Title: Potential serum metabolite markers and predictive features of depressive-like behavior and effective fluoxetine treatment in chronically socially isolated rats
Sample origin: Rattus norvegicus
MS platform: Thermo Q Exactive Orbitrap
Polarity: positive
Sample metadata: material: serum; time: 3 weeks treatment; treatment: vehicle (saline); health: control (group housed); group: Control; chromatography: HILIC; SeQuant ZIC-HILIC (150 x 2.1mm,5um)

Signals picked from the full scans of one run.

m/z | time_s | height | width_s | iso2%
236.164 | 1033 | 1.8e4 | 56 | -
164.074 | 1037 | 6.2e5 | 13 | -
265.186 | 1037 | 5.4e5 | 13 | -
177.061 | 1037 | 5.3e5 | 16 | -
144.138 | 1037 | 3.8e5 | 16 | -
190.157 | 1037 | 3.4e5 | 16 | -
155.079 | 1037 | 2.8e5 | 13 | -
134.094 | 1037 | 1.6e5 | 13 | -
233.021 | 1037 | 1.1e5 | 16 | -
319.105 | 1037 | 9.8e4 | 10 | -
128.143 | 1037 | 3.5e4 | 13 | -
223.106 | 1037 | 3.0e4 | 112 | -
71.013 | 1037 | 2.7e4 | 198 | -
201.072 | 1037 | 2.0e4 | 16 | -
62.043 | 1037 | 1.9e4 | 502 | -
60.081 | 1040 | 7.9e4 | 555 | -
211.141 | 1040 | 6.6e4 | 13 | -
187.180 | 1040 | 5.7e4 | 13 | -
228.170 | 1040 | 5.5e4 | 16 | -
112.112 | 1040 | 4.3e4 | 33 | -
75.057 | 1040 | 2.5e4 | 178 | -
171.076 | 1040 | 2.1e4 | 102 | -
73.084 | 1040 | 2.1e4 | 26 | -
92.110 | 1040 | 2.1e4 | 145 | -
244.128 | 1043 | 3.8e5 | 16 | -
255.003 | 1043 | 2.7e4 | 23 | -
138.102 | 1043 | 2.1e4 | 16 | -
153.113 | 1046 | 3.3e5 | 13 | -
242.102 | 1046 | 3.4e4 | 291 | -
238.115 | 1046 | 2.9e4 | 129 | -
111.044 | 1046 | 2.4e4 | 112 | -
133.063 | 1046 | 2.3e4 | 40 | -
152.036 | 1046 | 2.1e4 | 136 | -
380.255 | 1046 | 2.0e4 | 83 | -
88.076 | 1050 | 1.1e6 | 122 | -
61.040 | 1050 | 1.0e6 | 261 | -
90.055 | 1050 | 9.3e5 | 149 | -
144.982 | 1050 | 7.4e5 | 56 | -
90.091 | 1050 | 7.2e5 | 89 | -
123.055 | 1050 | 6.4e5 | 384 | -
114.066 | 1050 | 6.3e5 | 30 | -
74.060 | 1050 | 6.2e5 | 340 | -
130.159 | 1050 | 5.7e5 | 30 | -
60.056 | 1050 | 3.8e5 | 40 | -
127.012 | 1050 | 1.6e5 | 519 | -
226.951 | 1050 | 1.2e5 | 182 | -
138.055 | 1050 | 4.7e4 | 304 | -
213.098 | 1050 | 4.1e4 | 10 | -
112.099 | 1050 | 3.4e4 | 26 | -
165.046 | 1050 | 3.2e4 | 109 | -
127.086 | 1050 | 2.8e4 | 129 | -
257.303 | 1050 | 2.6e4 | 46 | -
168.076 | 1050 | 2.6e4 | 129 | -
169.042 | 1050 | 1.9e4 | 33 | -
92.037 | 1050 | 1.8e4 | 36 | -
195.160 | 1053 | 1.0e5 | 16 | -
100.079 | 1053 | 2.6e4 | 23 | -
221.092 | 1053 | 2.3e4 | 258 | -
228.007 | 1053 | 2.2e4 | 63 | -
226.089 | 1053 | 2.0e4 | 149 | -
88.050 | 1056 | 4.4e4 | 168 | -
147.076 | 1056 | 1.8e4 | 63 | -
115.054 | 1060 | 2.4e4 | 33 | -
210.112 | 1063 | 1.8e4 | 40 | -
64.016 | 1066 | 8.8e5 | 36 | -
84.057 | 1066 | 4.5e5 | 30 | -
170.165 | 1066 | 3.3e5 | 13 | -
163.107 | 1066 | 1.8e5 | 17 | -
520.310 | 1066 | 5.7e4 | 17 | -
144.982 | 1070 | 7.0e5 | 23 | -
83.052 | 1070 | 8.5e4 | 40 | -
83.080 | 1070 | 4.3e4 | 63 | -
238.082 | 1070 | 2.6e4 | 116 | -
376.320 | 1070 | 2.4e4 | 106 | -
134.063 | 1070 | 2.0e4 | 26 | -
151.625 | 1076 | 9.7e5 | 17 | -
189.134 | 1076 | 3.3e5 | 17 | -
79.029 | 1076 | 2.2e5 | 202 | -
295.149 | 1076 | 1.0e5 | 23 | -
250.177 | 1076 | 5.2e4 | 132 | -
302.243 | 1076 | 5.0e4 | 20 | -
141.066 | 1076 | 3.1e4 | 235 | -
252.078 | 1076 | 2.5e4 | 116 | -
149.071 | 1076 | 2.1e4 | 136 | -
188.091 | 1076 | 1.8e4 | 46 | -
158.964 | 1079 | 1.0e5 | 159 | -
83.081 | 1079 | 4.7e4 | 13 | -
132.003 | 1079 | 4.2e4 | 92 | -
75.063 | 1079 | 2.7e4 | 317 | -
115.054 | 1079 | 2.2e4 | 93 | -
133.063 | 1079 | 1.8e4 | 69 | -
83.070 | 1083 | 5.8e4 | 46 | -
276.166 | 1086 | 7.1e4 | 13 | -
238.089 | 1086 | 6.6e4 | 301 | -
136.048 | 1086 | 2.3e4 | 132 | -
127.123 | 1086 | 1.7e4 | 20 | -
118.086 | 1089 | 1.6e6 | 26 | -
104.107 | 1089 | 1.5e6 | 20 | -
331.147 | 1089 | 5.5e5 | 13 | -
232.140 | 1089 | 5.1e5 | 13 | -
291.154 | 1089 | 3.9e5 | 17 | -
102.055 | 1089 | 2.4e5 | 26 | -
353.128 | 1089 | 1.4e5 | 13 | -
317.179 | 1089 | 8.7e4 | 13 | -
189.073 | 1089 | 6.5e4 | 129 | -
273.144 | 1089 | 6.1e4 | 16 | -
256.263 | 1089 | 1.7e4 | 116 | -
193.143 | 1089 | 1.7e4 | 33 | -
132.102 | 1093 | 1.1e6 | 96 | -
139.098 | 1093 | 5.2e5 | 16 | -
114.091 | 1093 | 2.6e5 | 46 | -
122.071 | 1093 | 3.9e4 | 20 | -
224.065 | 1093 | 2.5e4 | 146 | -
178.086 | 1093 | 2.4e4 | 254 | -
582.291 | 1093 | 2.0e4 | 66 | -
77.091 | 1093 | 1.9e4 | 109 | -
195.087 | 1096 | 1.7e4 | 20 | -
130.086 | 1103 | 4.2e5 | 23 | -
187.126 | 1103 | 2.0e4 | 109 | -
294.938 | 1103 | 1.9e4 | 79 | -
61.040 | 1106 | 9.6e5 | 30 | -
170.117 | 1106 | 2.2e4 | 387 | -
178.990 | 1106 | 1.8e4 | 112 | -
210.133 | 1106 | 1.8e4 | 93 | -
105.042 | 1109 | 8.2e5 | 30 | -
104.107 | 1113 | 1.5e6 | 20 | -
144.982 | 1113 | 8.1e5 | 126 | -
206.151 | 1113 | 7.5e5 | 17 | -
141.113 | 1113 | 3.0e5 | 50 | -
102.055 | 1113 | 2.7e5 | 27 | -
82.048 | 1113 | 1.9e5 | 66 | -
161.128 | 1113 | 8.0e4 | 13 | -
80.948 | 1113 | 6.0e4 | 159 | -
136.075 | 1113 | 4.8e4 | 625 | -
107.967 | 1113 | 4.8e4 | 149 | -
216.922 | 1113 | 3.4e4 | 159 | -
209.946 | 1113 | 3.0e4 | 119 | -
151.086 | 1113 | 2.7e4 | 221 | -
150.091 | 1113 | 2.6e4 | 231 | -
106.086 | 1113 | 2.5e4 | 132 | -
155.081 | 1113 | 2.3e4 | 235 | -
172.058 | 1113 | 2.3e4 | 99 | -
122.547 | 1113 | 2.1e4 | 50 | -
189.080 | 1113 | 1.8e4 | 53 | -
392.286 | 1113 | 1.8e4 | 30 | -
362.925 | 1113 | 1.7e4 | 37 | -
262.150 | 1116 | 8.7e4 | 13 | -
413.265 | 1116 | 4.1e4 | 136 | -
164.920 | 1116 | 3.2e4 | 86 | -
166.097 | 1116 | 2.5e4 | 56 | -
165.102 | 1116 | 1.9e4 | 132 | -
104.107 | 1123 | 1.5e6 | 37 | -
156.149 | 1123 | 2.3e5 | 13 | -
165.112 | 1123 | 2.3e4 | 440 | -
184.144 | 1123 | 1.7e4 | 86 | -
259.090 | 1123 | 1.7e4 | 46 | -
118.086 | 1126 | 1.5e6 | 40 | -
130.134 | 1126 | 4.5e5 | 17 | -
130.086 | 1126 | 3.9e5 | 20 | -
114.091 | 1126 | 2.6e5 | 33 | -
125.107 | 1126 | 1.2e5 | 877 | -
113.107 | 1126 | 1.0e5 | 17 | -
172.144 | 1126 | 5.3e4 | 17 | -
173.116 | 1126 | 4.2e4 | 17 | -
100.079 | 1126 | 2.8e4 | 60 | -
174.081 | 1126 | 2.4e4 | 149 | -
195.160 | 1126 | 1.9e4 | 37 | -
126.102 | 1129 | 4.2e5 | 17 | -
60.056 | 1129 | 3.1e5 | 43 | -
109.076 | 1129 | 1.1e5 | 17 | -
137.071 | 1129 | 2.9e4 | 288 | -
118.122 | 1129 | 2.0e4 | 208 | -
123.091 | 1132 | 3.2e4 | 37 | -
117.138 | 1136 | 2.3e5 | 23 | -
147.168 | 1139 | 2.6e4 | 291 | -
164.107 | 1139 | 2.1e4 | 440 | -
114.091 | 1142 | 2.5e5 | 13 | -
252.126 | 1142 | 9.8e4 | 17 | -
143.154 | 1142 | 3.1e4 | 17 | -
126.127 | 1142 | 3.0e4 | 40 | -
148.935 | 1142 | 2.1e4 | 70 | -
202.107 | 1142 | 1.9e4 | 244 | -
169.042 | 1142 | 1.8e4 | 73 | -
317.217 | 1146 | 8.9e4 | 17 | -
192.102 | 1146 | 2.3e4 | 129 | -
132.987 | 1149 | 2.9e4 | 152 | -
206.073 | 1149 | 2.8e4 | 185 | -
880.191 | 1149 | 2.8e4 | 17 | -
784.579 | 1149 | 1.7e4 | 43 | -
171.149 | 1152 | 5.4e5 | 529 | -
128.070 | 1152 | 3.3e5 | 30 | -
874.446 | 1152 | 2.1e5 | 27 | -
135.003 | 1152 | 1.2e5 | 152 | -
874.195 | 1152 | 1.2e5 | 27 | -
154.086 | 1152 | 3.0e4 | 271 | -
152.107 | 1152 | 2.4e4 | 122 | -
161.164 | 1152 | 2.1e4 | 17 | -
167.998 | 1152 | 1.9e4 | 136 | -
121.065 | 1152 | 1.7e4 | 93 | -
372.318 | 1152 | 1.7e4 | 119 | -
